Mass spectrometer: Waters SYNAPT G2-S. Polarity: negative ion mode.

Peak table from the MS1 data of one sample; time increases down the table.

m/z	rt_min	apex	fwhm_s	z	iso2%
323.023	1.67	2.2e2	23	-	-
295.187	1.67	2.1e2	21	-	-
144.983	1.67	2.0e2	17	-	-
413.223	1.67	1.6e2	29	-	-
1031.584	1.67	1.5e2	44	-	-
267.124	1.72	1.6e2	21	-	-
287.223	1.77	2.4e2	76	-	-
323.166	1.77	2.4e2	32	-	-
391.253	1.77	2.1e2	102	-	-
269.176	1.77	2.1e2	70	-	-
443.303	1.77	2.0e2	73	-	-
227.030	1.77	1.9e2	18	-	-
285.245	1.77	1.9e2	26	-	-
557.338	1.77	1.8e2	23	-	-
130.992	1.77	1.8e2	81	-	-
93.046	1.77	1.7e2	61	-	-
235.889	1.77	1.7e2	41	-	-
169.087	1.82	1.8e2	96	-	-
963.655	1.82	1.7e2	69	-	-
212.057	1.82	1.7e2	34	-	-
967.681	1.87	2.6e2	52	-	-
267.197	1.87	2.4e2	52	-	-
93.034	1.87	2.3e2	82	-	-
181.881	1.87	2.2e2	41	-	-
223.028	1.87	2.2e2	90	-	-
217.113	1.87	2.2e2	37	-	-
199.098	1.87	1.9e2	58	-	-
336.229	1.87	1.8e2	52	-	-
1017.662	1.87	1.6e2	29	-	-
399.277	1.87	1.4e2	40	-	-
489.303	1.92	2.2e2	157	-	-
130.984	1.92	2.2e2	49	-	-
337.239	1.92	1.8e2	29	-	-
224.057	1.92	1.8e2	26	-	-
431.188	1.92	1.7e2	46	-	-
378.158	1.92	1.6e2	107	-	-
321.176	1.92	1.5e2	40	-	-
669.462	1.92	1.5e2	26	-	-
179.071	2.00	3.4e2	122	-	-
279.126	2.00	2.0e2	61	-	-
